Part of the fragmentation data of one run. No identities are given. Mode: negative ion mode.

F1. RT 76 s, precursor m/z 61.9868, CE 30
DOMINANT [>40%]: m/z 61.9867

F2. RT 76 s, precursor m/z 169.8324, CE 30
DOMINANT [>40%]: m/z 134.8637
INTERMEDIATE [10-40%]: m/z 132.8661 / 169.8326
MINOR [<10%]: m/z 85.0392

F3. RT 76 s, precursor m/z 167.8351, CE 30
DOMINANT [>40%]: m/z 132.8661
INTERMEDIATE [10-40%]: m/z 167.8352

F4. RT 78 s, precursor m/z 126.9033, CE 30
DOMINANT [>40%]: m/z 126.9032
MINOR [<10%]: m/z 126.8753 / 126.8800 / 126.9254

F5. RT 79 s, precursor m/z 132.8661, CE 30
DOMINANT [>40%]: m/z 54.1458 / 64.1443 / 107.5451 / 115.7060 / 123.9456 / 128.5103

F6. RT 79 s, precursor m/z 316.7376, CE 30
DOMINANT [>40%]: m/z 316.7374
MINOR [<10%]: m/z 126.9033 / 199.1521

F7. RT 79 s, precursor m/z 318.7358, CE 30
DOMINANT [>40%]: m/z 318.7358
MINOR [<10%]: m/z 109.1422 / 126.9032

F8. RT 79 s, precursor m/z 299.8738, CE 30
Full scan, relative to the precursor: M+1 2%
DOMINANT [>40%]: m/z 126.9032
MINOR [<10%]: m/z 254.8158

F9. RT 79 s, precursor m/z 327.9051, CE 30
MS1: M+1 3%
DOMINANT [>40%]: m/z 126.9033
MINOR [<10%]: m/z 188.0703

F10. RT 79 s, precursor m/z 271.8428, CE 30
DOMINANT [>40%]: m/z 126.9033
MINOR [<10%]: m/z 254.8160 / 271.8427

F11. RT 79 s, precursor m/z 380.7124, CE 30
DOMINANT [>40%]: m/z 126.9033
INTERMEDIATE [10-40%]: m/z 380.7125

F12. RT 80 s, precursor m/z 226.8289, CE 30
DOMINANT [>40%]: m/z 226.8288
INTERMEDIATE [10-40%]: m/z 99.9241
MINOR [<10%]: m/z 56.7057

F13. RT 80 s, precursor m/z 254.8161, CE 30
DOMINANT [>40%]: m/z 126.9033
INTERMEDIATE [10-40%]: m/z 254.8162

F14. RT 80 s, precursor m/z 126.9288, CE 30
DOMINANT [>40%]: m/z 126.9033
MINOR [<10%]: m/z 126.8813 / 126.9266

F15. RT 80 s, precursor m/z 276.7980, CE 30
DOMINANT [>40%]: m/z 126.9033 / 276.7979
MINOR [<10%]: m/z 142.8679

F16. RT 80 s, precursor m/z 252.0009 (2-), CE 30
DOMINANT [>40%]: m/z 79.9557 / 212.0223 / 252.0012
INTERMEDIATE [10-40%]: m/z 123.0069 / 124.0148 / 137.0233 / 212.5228 / 216.9799
MINOR [<10%]: m/z 80.9636 / 202.5605 / 202.9646 / 424.0470

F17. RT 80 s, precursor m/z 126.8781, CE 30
DOMINANT [>40%]: m/z 126.9033
MINOR [<10%]: m/z 126.8733 / 126.9265

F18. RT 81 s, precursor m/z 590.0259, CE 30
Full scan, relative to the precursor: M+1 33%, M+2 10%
DOMINANT [>40%]: m/z 335.0759 / 415.0323
INTERMEDIATE [10-40%]: m/z 161.0228 / 173.9850
MINOR [<10%]: m/z 135.0435

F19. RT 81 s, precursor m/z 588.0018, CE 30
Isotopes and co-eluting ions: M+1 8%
DOMINANT [>40%]: m/z 335.0753 / 415.0312
MINOR [<10%]: m/z 64.9741 / 91.9399 / 217.2184 / 327.3532 / 415.0905 / 578.5712

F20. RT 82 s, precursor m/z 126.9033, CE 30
DOMINANT [>40%]: m/z 126.9033
MINOR [<10%]: m/z 126.8750 / 126.9257

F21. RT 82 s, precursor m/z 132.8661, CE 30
DOMINANT [>40%]: m/z 132.8661
MINOR [<10%]: m/z 54.8693 / 87.4898 / 118.0571 / 129.3562

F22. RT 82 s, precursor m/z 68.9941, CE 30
DOMINANT [>40%]: m/z 68.9941

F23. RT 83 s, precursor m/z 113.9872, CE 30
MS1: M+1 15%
DOMINANT [>40%]: m/z 68.9942 / 69.9975
INTERMEDIATE [10-40%]: m/z 103.3342

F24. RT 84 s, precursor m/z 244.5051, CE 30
DOMINANT [>40%]: m/z 79.9557 / 204.0247
INTERMEDIATE [10-40%]: m/z 164.0462
MINOR [<10%]: m/z 80.9635 / 81.9515 / 137.0227 / 163.0386 / 179.0330 / 205.0246

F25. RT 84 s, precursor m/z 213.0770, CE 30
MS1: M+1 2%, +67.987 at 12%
DOMINANT [>40%]: m/z 213.0768
INTERMEDIATE [10-40%]: m/z 64.9686
MINOR [<10%]: m/z 58.9878 / 63.9607 / 65.9577 / 70.9043 / 79.9558 / 79.9877 / 80.9632 / 92.0487 / 137.0455 / 142.0038 / 147.0991 / 149.1150 / 164.9880

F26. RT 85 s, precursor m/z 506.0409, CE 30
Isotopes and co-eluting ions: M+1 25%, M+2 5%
DOMINANT [>40%]: m/z 409.0584
INTERMEDIATE [10-40%]: m/z 198.9047 / 329.1010
MINOR [<10%]: m/z 198.9236 / 264.0711 / 350.1760

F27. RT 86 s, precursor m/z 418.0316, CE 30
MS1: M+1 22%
DOMINANT [>40%]: m/z 336.0793 / 338.0838 / 418.0348
INTERMEDIATE [10-40%]: m/z 161.0229 / 162.0261
MINOR [<10%]: m/z 57.0360 / 59.0211 / 59.0679 / 90.0158 / 98.0590 / 150.9341 / 163.0274 / 276.7083 / 341.3199

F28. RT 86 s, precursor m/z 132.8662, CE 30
DOMINANT [>40%]: m/z 132.8661
MINOR [<10%]: m/z 51.2813 / 105.9863

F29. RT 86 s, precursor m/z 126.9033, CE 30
DOMINANT [>40%]: m/z 126.9033
MINOR [<10%]: m/z 52.0523 / 92.4014 / 100.2857

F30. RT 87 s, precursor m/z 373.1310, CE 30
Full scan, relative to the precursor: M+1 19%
DOMINANT [>40%]: m/z 293.1746 / 373.1315
INTERMEDIATE [10-40%]: m/z 275.1644 / 293.0655
MINOR [<10%]: m/z 293.0986

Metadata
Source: Homo sapiens
MS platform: Thermo Q Exactive Plus Orbitrap
Preparation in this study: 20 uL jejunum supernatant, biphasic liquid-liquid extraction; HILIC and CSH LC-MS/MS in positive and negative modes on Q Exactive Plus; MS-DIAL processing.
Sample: material: jejunum lumen supernatant; time: time point 15; method: HILIC, negative mode; factor: Time point 15
Data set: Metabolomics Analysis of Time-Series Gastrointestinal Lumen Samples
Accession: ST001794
